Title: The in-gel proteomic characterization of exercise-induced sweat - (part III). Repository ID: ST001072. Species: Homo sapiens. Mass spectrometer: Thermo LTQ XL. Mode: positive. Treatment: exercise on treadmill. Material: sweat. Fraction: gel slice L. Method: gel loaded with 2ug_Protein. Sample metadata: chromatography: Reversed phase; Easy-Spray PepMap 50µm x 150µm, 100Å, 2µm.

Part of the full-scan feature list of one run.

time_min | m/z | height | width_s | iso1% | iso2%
21.46 | 889.022 | 1.2e5 | 92 | 41 | 43
21.46 | 380.021 | 1.1e5 | 205 | - | -
21.46 | 655.799 | 8.3e4 | 35 | - | -
21.57 | 462.084 | 3.5e5 | 139 | - | -
21.57 | 437.052 | 1.3e5 | 160 | - | -
21.70 | 443.039 | 5.7e6 | 267 | 12 | 17
21.70 | 459.014 | 1.5e5 | 238 | - | -
21.70 | 656.049 | 1.2e5 | 42 | - | -
21.77 | 772.335 | 2.2e7 | 35 | 118 | -
21.77 | 679.638 | 5.2e6 | 22 | 104 | -
21.77 | 1157.999 | 4.3e6 | 22 | 114 | -
21.77 | 1018.954 | 1.2e6 | 35 | - | -
21.77 | 576.227 | 8.4e5 | 22 | - | -
21.77 | 816.349 | 6.9e5 | 14 | 150 | -
21.77 | 717.980 | 4.1e5 | 29 | 24 | -
21.77 | 792.356 | 3.4e5 | 22 | - | -
21.77 | 1169.978 | 3.3e5 | 14 | - | -
21.77 | 1369.026 | 2.9e5 | 22 | 45 | -
21.77 | 912.687 | 2.1e5 | 14 | - | -
21.77 | 549.751 | 2.1e5 | 14 | - | -
21.77 | 509.233 | 1.9e5 | 22 | - | -
21.77 | 913.019 | 1.3e5 | 22 | - | -
21.77 | 766.333 | 1.3e5 | 14 | - | -
21.77 | 1224.023 | 1.2e5 | 29 | 137 | -
21.77 | 936.360 | 9.7e4 | 14 | - | -
21.77 | 499.248 | 9.1e4 | 14 | - | -
21.77 | 1212.538 | 8.8e4 | 29 | - | -
21.94 | 863.090 | 1.8e6 | 217 | 32 | 24
21.94 | 446.038 | 1.4e5 | 254 | - | -
21.94 | 601.787 | 1.1e5 | 44 | - | -
21.94 | 1383.090 | 8.0e4 | 116 | - | -
22.06 | 865.061 | 9.4e5 | 225 | - | -
22.06 | 777.007 | 7.8e5 | 28 | 126 | -
22.06 | 684.645 | 2.2e5 | 23 | - | -
22.06 | 1285.117 | 1.8e5 | 210 | - | -
22.06 | 778.343 | 1.3e5 | 28 | - | -
22.06 | 762.844 | 1.1e5 | 70 | - | -
22.06 | 906.031 | 1.0e5 | 210 | - | -
22.18 | 678.779 | 3.1e6 | 23 | 66 | -
22.18 | 1356.550 | 3.2e5 | 23 | - | -
22.18 | 861.376 | 1.7e5 | 44 | - | -
22.18 | 800.071 | 1.4e5 | 153 | - | -
22.18 | 1698.238 | 1.4e5 | 146 | - | -
22.31 | 1283.138 | 1.7e5 | 203 | - | -
22.44 | 404.031 | 2.2e5 | 197 | - | -
22.44 | 868.063 | 1.5e5 | 210 | - | -
22.44 | 1705.182 | 1.0e5 | 163 | - | -
22.44 | 1701.245 | 9.2e4 | 163 | - | -
22.44 | 1695.689 | 7.5e4 | 59 | 107 | -
22.55 | 423.053 | 2.1e6 | 210 | 12 | -
22.55 | 685.786 | 4.4e5 | 25 | 52 | -
22.55 | 1261.159 | 2.1e5 | 146 | - | -
22.55 | 631.284 | 9.5e4 | 98 | - | -
22.55 | 1071.105 | 8.5e4 | 143 | 81 | -
22.65 | 844.106 | 3.5e5 | 177 | - | -
22.65 | 579.807 | 1.8e5 | 26 | 65 | -
22.65 | 943.517 | 9.3e4 | 26 | - | -
22.65 | 1158.608 | 7.9e4 | 18 | - | -
22.65 | 435.073 | 7.6e4 | 182 | - | -
22.74 | 787.608 | 1.7e6 | 20 | 54 | -
22.74 | 422.061 | 1.6e6 | 196 | - | -
22.74 | 787.358 | 9.7e5 | 20 | 149 | -
22.74 | 859.137 | 3.6e5 | 196 | - | -
22.74 | 1282.180 | 1.4e5 | 183 | - | -
22.74 | 1305.123 | 1.4e5 | 220 | - | -
22.74 | 1263.157 | 1.3e5 | 141 | 57 | -
22.85 | 842.111 | 1.0e6 | 183 | - | -
22.85 | 777.007 | 1.0e6 | 27 | 118 | -
22.85 | 860.130 | 4.6e5 | 190 | - | -
22.85 | 684.311 | 2.8e5 | 22 | 87 | -
22.85 | 1287.112 | 1.1e5 | 210 | - | -
22.85 | 421.039 | 1.0e5 | 189 | - | -
22.85 | 769.352 | 8.8e4 | 48 | 39 | -
22.85 | 421.083 | 8.1e4 | 106 | - | -
22.85 | 1289.114 | 7.8e4 | 196 | - | -
22.85 | 877.398 | 7.6e4 | 70 | - | -
22.98 | 1026.471 | 3.3e5 | 30 | 33 | -
22.98 | 1165.509 | 1.8e5 | 29 | - | -
22.98 | 425.048 | 1.7e5 | 184 | - | -
22.98 | 1703.182 | 7.9e4 | 149 | 103 | -
23.11 | 1110.514 | 1.2e6 | 30 | 53 | 21
23.11 | 513.312 | 1.1e6 | 38 | 21 | -
23.11 | 555.760 | 4.5e5 | 30 | 66 | -
23.11 | 628.339 | 4.1e5 | 45 | 29 | -
23.11 | 814.402 | 3.0e5 | 45 | 33 | -
23.11 | 1699.238 | 1.4e5 | 126 | 142 | -
23.11 | 757.381 | 1.2e5 | 30 | - | -
23.11 | 354.140 | 1.1e5 | 30 | - | -
23.11 | 1284.139 | 1.1e5 | 210 | - | -
23.11 | 416.260 | 1.0e5 | 30 | - | -
23.11 | 782.347 | 1.0e5 | 42 | - | -
23.11 | 1281.633 | 8.5e4 | 139 | 50 | 44
23.11 | 1485.164 | 8.0e4 | 162 | - | -
23.22 | 421.057 | 1.3e7 | 203 | - | -
23.22 | 843.104 | 1.1e6 | 177 | - | -
23.22 | 991.411 | 9.5e4 | 30 | - | -
23.22 | 650.557 | 9.0e4 | 144 | 127 | -
23.22 | 1274.138 | 8.6e4 | 170 | - | -
23.22 | 888.071 | 7.7e4 | 189 | - | -
23.22 | 991.746 | 7.5e4 | 30 | - | -
23.35 | 841.108 | 3.2e6 | 183 | - | -
23.35 | 438.084 | 4.1e5 | 184 | 12 | -
23.35 | 866.064 | 3.2e5 | 218 | - | -
23.35 | 845.100 | 1.9e5 | 151 | - | -
23.35 | 895.025 | 1.2e5 | 220 | - | -
23.35 | 860.082 | 1.0e5 | 151 | 82 | -
23.48 | 1278.186 | 5.9e5 | 183 | 56 | 70
23.48 | 885.072 | 5.9e5 | 215 | - | -
23.48 | 440.031 | 1.6e5 | 197 | - | -
23.48 | 1262.161 | 1.2e5 | 137 | - | -
23.48 | 1307.122 | 1.0e5 | 203 | - | -
23.48 | 1286.121 | 1.0e5 | 181 | - | -
23.60 | 1306.127 | 7.5e4 | 189 | - | -
23.70 | 421.757 | 1.2e6 | 35 | 36 | -
23.70 | 816.365 | 7.4e5 | 15 | - | -
23.70 | 816.616 | 6.9e5 | 15 | - | -
23.70 | 816.115 | 4.2e5 | 15 | - | -
23.70 | 385.254 | 3.3e5 | 41 | 17 | -
23.70 | 412.752 | 3.1e5 | 21 | 37 | -
23.70 | 1051.833 | 1.4e5 | 21 | 68 | -
23.70 | 841.808 | 1.4e5 | 21 | 66 | -
23.70 | 368.228 | 1.3e5 | 41 | - | -
23.70 | 654.392 | 1.2e5 | 15 | - | -
23.70 | 363.218 | 1.2e5 | 34 | - | -
23.70 | 353.217 | 8.8e4 | 21 | - | -
23.70 | 699.412 | 7.7e4 | 41 | - | -
23.78 | 842.507 | 6.7e6 | 27 | 43 | 11
23.78 | 672.401 | 3.1e6 | 42 | 31 | 7
23.78 | 472.286 | 2.6e6 | 35 | 21 | 3
23.78 | 571.354 | 1.6e6 | 42 | 25 | -
23.78 | 887.069 | 2.3e5 | 203 | - | -
23.78 | 886.075 | 2.2e5 | 217 | - | -
23.78 | 725.428 | 2.0e5 | 34 | 41 | -
23.78 | 359.191 | 1.5e5 | 78 | - | -
23.78 | 628.375 | 8.9e4 | 27 | - | -
23.78 | 1263.560 | 8.5e4 | 34 | 54 | -
23.86 | 867.059 | 3.7e5 | 217 | - | -
23.86 | 403.047 | 1.8e5 | 227 | - | -
23.86 | 894.019 | 1.8e5 | 203 | - | -
23.86 | 650.056 | 1.5e5 | 159 | - | -
23.86 | 440.532 | 8.1e4 | 127 | - | -
23.95 | 861.130 | 1.2e6 | 24 | 53 | -
23.95 | 860.879 | 5.4e5 | 24 | 167 | -
23.95 | 791.359 | 1.2e5 | 21 | 108 | -
23.95 | 792.109 | 9.9e4 | 34 | - | -
23.95 | 764.855 | 8.1e4 | 24 | - | -
24.06 | 782.013 | 1.0e6 | 26 | 15 | -
24.06 | 864.884 | 6.1e5 | 26 | - | -
24.06 | 864.633 | 5.2e5 | 26 | 75 | -
24.06 | 428.764 | 4.6e5 | 34 | 38 | -
24.06 | 864.382 | 3.5e5 | 26 | 51 | -
24.06 | 474.976 | 2.6e5 | 126 | 19 | -
24.06 | 689.651 | 2.1e5 | 20 | - | -
24.06 | 1173.017 | 1.1e5 | 20 | - | -
24.06 | 1332.568 | 9.5e4 | 20 | - | -
24.06 | 795.111 | 7.9e4 | 34 | - | -
24.17 | 915.031 | 1.5e5 | 124 | 29 | 71
24.29 | 465.021 | 4.3e5 | 266 | 12 | 18
24.29 | 473.968 | 1.6e5 | 242 | - | -
24.42 | 733.385 | 3.9e6 | 37 | - | -
24.42 | 494.980 | 8.7e4 | 47 | - | -
24.53 | 743.438 | 3.2e6 | 78 | 39 | 9
24.53 | 435.772 | 1.0e6 | 31 | 36 | -
24.53 | 948.412 | 1.5e5 | 37 | - | -
24.53 | 459.003 | 1.4e5 | 95 | - | -
24.53 | 879.176 | 9.9e4 | 44 | - | -
24.65 | 890.391 | 3.5e6 | 17 | - | -
24.65 | 890.140 | 3.0e6 | 22 | 80 | -
24.65 | 889.890 | 1.9e6 | 22 | 65 | -
24.65 | 856.627 | 1.7e6 | 17 | - | -
24.65 | 856.375 | 1.1e6 | 17 | - | -
24.65 | 787.104 | 3.6e5 | 24 | - | -
24.65 | 834.879 | 2.9e5 | 43 | - | -
24.65 | 764.857 | 1.5e5 | 38 | - | -
24.65 | 821.119 | 1.5e5 | 34 | - | -
24.65 | 771.434 | 9.3e4 | 48 | - | -
24.73 | 857.131 | 6.4e7 | 28 | 64 | -
24.73 | 856.881 | 3.7e7 | 28 | 168 | -
24.73 | 787.608 | 1.4e7 | 28 | 54 | -
24.73 | 787.358 | 8.5e6 | 28 | 149 | -
24.73 | 1142.171 | 2.4e6 | 43 | 172 | -
24.73 | 513.312 | 2.4e6 | 28 | 27 | -
24.73 | 874.061 | 2.4e6 | 37 | 128 | -
24.73 | 926.751 | 1.6e6 | 21 | 138 | -
24.73 | 816.365 | 1.4e6 | 22 | 55 | -
24.73 | 999.482 | 1.3e6 | 29 | 41 | 8
24.73 | 576.228 | 1.2e6 | 28 | 30 | -
24.73 | 950.430 | 1.2e6 | 21 | 124 | -
24.73 | 1128.525 | 1.1e6 | 35 | 56 | 19
24.73 | 647.265 | 1.0e6 | 28 | 35 | -
24.73 | 816.115 | 1.0e6 | 22 | 113 | -
24.73 | 505.191 | 9.8e5 | 28 | 19 | -
24.73 | 814.402 | 8.9e5 | 28 | 47 | 15
24.73 | 805.333 | 8.7e5 | 28 | 35 | -
24.73 | 1310.590 | 7.0e5 | 21 | 134 | -
24.73 | 885.439 | 6.9e5 | 43 | 39 | -
24.73 | 1049.474 | 6.8e5 | 15 | 149 | -
24.73 | 369.176 | 6.4e5 | 28 | 15 | -
24.73 | 690.898 | 5.5e5 | 15 | - | -
24.73 | 897.740 | 5.5e5 | 21 | 153 | -
24.73 | 852.879 | 5.3e5 | 22 | - | -
24.73 | 1713.255 | 5.1e5 | 21 | 31 | -
24.73 | 852.628 | 5.0e5 | 35 | 66 | -
24.73 | 734.296 | 4.8e5 | 43 | - | -
24.73 | 1104.505 | 4.8e5 | 21 | 128 | -
24.73 | 783.106 | 4.7e5 | 22 | 81 | -
24.73 | 413.168 | 4.7e5 | 21 | - | -
24.73 | 857.441 | 4.6e5 | 21 | - | -
24.73 | 1256.619 | 4.5e5 | 21 | 72 | -
24.73 | 527.244 | 4.2e5 | 15 | 21 | -
24.73 | 456.207 | 3.8e5 | 15 | - | -
24.73 | 693.494 | 3.1e5 | 21 | - | -
24.73 | 1262.064 | 3.0e5 | 15 | 132 | -
24.73 | 484.202 | 3.0e5 | 15 | - | -
24.73 | 628.339 | 3.0e5 | 22 | - | -
24.73 | 975.964 | 2.7e5 | 15 | 77 | -
24.73 | 853.377 | 2.7e5 | 15 | - | -
24.73 | 690.698 | 2.6e5 | 21 | - | -
24.73 | 1017.124 | 2.5e5 | 21 | 143 | -
24.73 | 509.233 | 2.5e5 | 21 | - | -
24.73 | 868.720 | 2.2e5 | 21 | 79 | -
24.73 | 477.196 | 2.2e5 | 21 | - | -
24.73 | 690.500 | 2.2e5 | 15 | - | -
24.73 | 820.368 | 2.0e5 | 29 | 89 | -
24.73 | 376.149 | 2.0e5 | 43 | - | -
24.73 | 852.378 | 1.9e5 | 15 | - | -
24.73 | 628.812 | 1.9e5 | 27 | 68 | -
24.73 | 736.672 | 1.9e5 | 21 | 163 | -
24.73 | 1455.715 | 1.8e5 | 21 | - | -
24.73 | 716.285 | 1.8e5 | 15 | - | -
24.73 | 757.381 | 1.7e5 | 21 | - | -
24.73 | 1390.627 | 1.7e5 | 21 | - | -
24.73 | 907.433 | 1.6e5 | 15 | 112 | -
24.73 | 438.197 | 1.6e5 | 21 | - | -
24.73 | 1190.539 | 1.6e5 | 27 | - | -
24.73 | 1684.820 | 1.6e5 | 15 | - | -
24.73 | 1165.466 | 1.5e5 | 21 | - | -
24.73 | 1384.679 | 1.4e5 | 27 | 55 | -
24.73 | 656.048 | 1.4e5 | 21 | - | -
24.73 | 1346.612 | 1.3e5 | 15 | - | -
24.73 | 1302.082 | 1.3e5 | 15 | - | -
24.73 | 921.411 | 1.2e5 | 21 | - | -
24.73 | 939.415 | 1.1e5 | 21 | - | -
24.73 | 901.160 | 1.0e5 | 48 | - | -
24.73 | 1613.780 | 9.7e4 | 27 | - | -
24.73 | 841.711 | 9.4e4 | 41 | 86 | -
24.73 | 558.288 | 9.3e4 | 34 | - | -
24.73 | 368.156 | 8.9e4 | 22 | - | -
24.73 | 624.261 | 8.5e4 | 34 | - | -
24.73 | 416.260 | 7.9e4 | 21 | - | -
24.81 | 974.110 | 8.6e5 | 21 | 171 | -
24.81 | 549.280 | 5.3e5 | 22 | - | -
24.81 | 783.355 | 4.8e5 | 21 | 50 | -
24.81 | 782.855 | 2.2e5 | 21 | - | -
24.81 | 866.616 | 1.7e5 | 21 | - | -
24.81 | 1283.187 | 1.7e5 | 21 | - | -
24.81 | 1236.500 | 1.6e5 | 21 | 93 | -
24.81 | 1032.441 | 1.5e5 | 21 | - | -
24.81 | 453.029 | 1.4e5 | 125 | - | -
24.81 | 893.644 | 1.1e5 | 22 | - | -
24.81 | 1150.160 | 1.0e5 | 27 | 253 | -
24.81 | 1347.110 | 1.0e5 | 27 | - | -
24.81 | 548.233 | 1.0e5 | 21 | - | -
24.81 | 691.097 | 9.8e4 | 41 | - | -
24.81 | 1389.623 | 9.8e4 | 27 | - | -
24.81 | 656.299 | 7.8e4 | 27 | - | -
24.81 | 1191.035 | 7.7e4 | 34 | - | -
24.81 | 571.232 | 7.5e4 | 34 | - | -
24.90 | 860.634 | 3.5e6 | 22 | 54 | -
24.90 | 860.383 | 2.0e6 | 22 | 154 | -
24.90 | 791.112 | 6.8e5 | 27 | 72 | -
24.90 | 790.861 | 3.4e5 | 34 | 154 | -
24.90 | 879.067 | 1.9e5 | 31 | - | -
24.90 | 879.400 | 1.2e5 | 27 | - | -
24.90 | 932.092 | 8.6e4 | 17 | - | -
25.00 | 871.386 | 3.4e5 | 29 | 78 | -
25.00 | 871.135 | 2.0e5 | 34 | 167 | -
25.00 | 1137.540 | 8.2e4 | 25 | - | -
25.10 | 475.011 | 1.2e5 | 110 | - | -
25.32 | 740.886 | 1.1e5 | 20 | - | -
25.44 | 463.068 | 1.4e5 | 137 | 17 | -
25.44 | 494.259 | 9.3e4 | 33 | - | -
25.44 | 445.056 | 8.8e4 | 107 | - | -
25.54 | 893.645 | 3.0e5 | 33 | 57 | -
25.54 | 485.049 | 2.6e5 | 127 | 17 | -
25.54 | 893.896 | 2.0e5 | 40 | - | -
25.54 | 865.374 | 1.2e5 | 41 | - | -
25.54 | 893.395 | 1.0e5 | 26 | - | -
25.54 | 993.104 | 9.4e4 | 41 | 42 | 53
25.54 | 1010.131 | 9.1e4 | 48 | - | -
25.66 | 860.635 | 6.1e6 | 26 | 61 | -
25.66 | 860.384 | 3.9e6 | 26 | 145 | -
25.66 | 573.053 | 1.7e6 | 70 | 20 | 25
25.66 | 791.112 | 1.1e6 | 26 | 52 | -
25.66 | 790.862 | 6.7e5 | 26 | 141 | -
25.66 | 597.014 | 5.0e5 | 77 | 19 | 26
25.66 | 878.733 | 1.5e5 | 47 | 113 | -
25.66 | 1054.482 | 1.3e5 | 34 | - | -
25.66 | 932.093 | 1.2e5 | 34 | - | -
25.66 | 819.869 | 1.0e5 | 48 | - | -
25.66 | 626.972 | 8.5e4 | 77 | - | -
25.66 | 819.619 | 7.8e4 | 33 | 127 | -
25.76 | 595.035 | 1.3e6 | 77 | 19 | -
25.76 | 864.138 | 5.0e5 | 28 | - | -
25.76 | 863.888 | 2.6e5 | 36 | - | -
25.76 | 1146.843 | 1.2e5 | 34 | 303 | -
25.76 | 588.095 | 9.3e4 | 63 | 20 | -
25.76 | 794.615 | 9.1e4 | 34 | - | -
25.76 | 566.113 | 8.8e4 | 56 | - | -
25.76 | 1162.127 | 8.1e4 | 56 | 59 | 56
25.88 | 1021.188 | 3.2e5 | 29 | 107 | -
25.88 | 617.017 | 1.3e5 | 70 | 20 | -
25.88 | 1020.937 | 1.3e5 | 29 | 197 | -
25.88 | 849.375 | 1.3e5 | 49 | - | -
25.88 | 849.626 | 9.7e4 | 36 | - | -
26.02 | 872.382 | 1.3e5 | 29 | - | -
26.14 | 895.380 | 2.7e6 | 21 | - | -
26.14 | 895.130 | 2.5e6 | 21 | 76 | -
26.14 | 894.879 | 1.3e6 | 21 | - | -
26.14 | 895.881 | 1.2e6 | 21 | - | -
26.14 | 825.607 | 3.9e5 | 21 | 84 | -
26.14 | 825.356 | 2.7e5 | 43 | 121 | -
26.14 | 401.031 | 1.4e5 | 154 | - | -
26.14 | 688.385 | 1.3e5 | 21 | 32 | -
26.14 | 854.365 | 7.8e4 | 43 | - | -
26.25 | 1038.470 | 3.9e5 | 28 | - | -
26.37 | 650.347 | 3.3e5 | 35 | - | -
26.37 | 862.376 | 2.7e5 | 28 | 12 | -
26.49 | 862.126 | 3.5e5 | 26 | 9 | -
26.49 | 897.149 | 1.2e5 | 33 | 87 | -
26.60 | 864.139 | 3.7e6 | 26 | 64 | -
26.60 | 863.888 | 2.0e6 | 26 | 169 | -
26.60 | 794.616 | 7.1e5 | 26 | 58 | -
26.60 | 794.366 | 5.2e5 | 26 | 104 | -
26.60 | 877.122 | 1.1e5 | 19 | - | -
26.60 | 877.372 | 1.1e5 | 19 | - | -
26.60 | 1152.852 | 8.0e4 | 19 | - | -
26.60 | 883.407 | 7.6e4 | 19 | - | -
26.60 | 884.073 | 7.5e4 | 19 | - | -
26.70 | 678.859 | 4.7e6 | 19 | 80 | -
26.70 | 1356.712 | 1.9e6 | 19 | 73 | 33
26.70 | 1028.538 | 7.8e5 | 19 | 56 | 17
26.70 | 929.469 | 7.3e5 | 19 | 51 | 17
26.70 | 1127.606 | 6.9e5 | 19 | 64 | 26
26.70 | 858.433 | 3.8e5 | 19 | 50 | -
26.70 | 697.832 | 3.2e5 | 19 | 57 | -
26.70 | 867.642 | 3.1e5 | 34 | 76 | -
26.70 | 428.249 | 2.5e5 | 19 | 16 | -
26.70 | 689.850 | 1.9e5 | 58 | 103 | -
26.70 | 690.836 | 1.7e5 | 19 | 99 | -
26.70 | 867.392 | 1.6e5 | 26 | 150 | -
26.70 | 423.013 | 1.5e5 | 172 | - | -
26.70 | 700.841 | 1.4e5 | 19 | 57 | -
26.70 | 499.285 | 1.3e5 | 19 | - | -
26.70 | 1378.693 | 1.1e5 | 19 | 88 | -
26.70 | 423.258 | 8.5e4 | 27 | - | -
27.57 | 1151.840 | 1.0e5 | 31 | - | -
27.57 | 1152.175 | 1.0e5 | 31 | - | -
27.83 | 625.815 | 3.2e5 | 47 | - | -
27.83 | 663.333 | 1.4e5 | 24 | 96 | -
27.83 | 738.027 | 1.3e5 | 24 | - | -
27.83 | 902.137 | 1.2e5 | 39 | - | -
27.83 | 504.938 | 1.0e5 | 24 | 78 | -
28.37 | 905.906 | 1.1e5 | 25 | 90 | -
28.37 | 707.380 | 9.6e4 | 25 | 69 | -
28.37 | 871.147 | 9.2e4 | 25 | - | -
28.64 | 730.383 | 1.4e6 | 22 | 81 | -
28.64 | 487.258 | 1.0e6 | 30 | - | -
28.64 | 876.428 | 2.1e5 | 22 | - | -
28.64 | 414.233 | 1.9e5 | 38 | - | -
28.64 | 420.998 | 8.2e4 | 170 | 15 | -
29.00 | 669.674 | 1.2e5 | 24 | 94 | -
29.27 | 659.370 | 1.0e6 | 30 | 28 | -
29.27 | 745.384 | 1.5e5 | 38 | 43 | -
29.39 | 670.357 | 2.8e5 | 22 | 64 | -
29.64 | 704.088 | 7.6e4 | 62 | 22 | -
29.90 | 918.968 | 6.5e5 | 23 | 93 | -
30.02 | 581.283 | 5.1e5 | 24 | 54 | -
30.02 | 1161.560 | 2.1e5 | 39 | 65 | -
30.02 | 876.428 | 2.0e5 | 39 | 47 | 10
30.02 | 747.386 | 9.8e4 | 39 | - | -
30.16 | 544.996 | 7.6e4 | 207 | 20 | 46
30.29 | 668.820 | 3.9e5 | 24 | 69 | -
30.29 | 785.369 | 2.0e5 | 24 | 76 | -
30.29 | 523.915 | 1.5e5 | 24 | - | -
30.55 | 662.323 | 8.7e4 | 55 | 80 | -
30.68 | 493.055 | 1.5e5 | 178 | 13 | -
30.68 | 651.783 | 1.2e5 | 31 | 75 | -
30.68 | 963.935 | 1.0e5 | 31 | 106 | -
30.94 | 971.932 | 4.6e5 | 32 | 105 | -
30.94 | 913.903 | 9.9e4 | 40 | 84 | -
30.94 | 926.418 | 7.7e4 | 40 | 114 | -
31.22 | 692.857 | 5.1e5 | 33 | 78 | -
31.22 | 1235.506 | 2.1e5 | 24 | - | -
31.22 | 1236.006 | 1.4e5 | 24 | - | -
31.22 | 462.240 | 9.0e4 | 40 | 106 | -
31.48 | 848.410 | 4.5e5 | 32 | - | -
31.48 | 848.661 | 4.0e5 | 41 | - | -
31.48 | 905.905 | 2.3e5 | 77 | 82 | -
31.75 | 807.433 | 2.0e5 | 21 | 83 | -
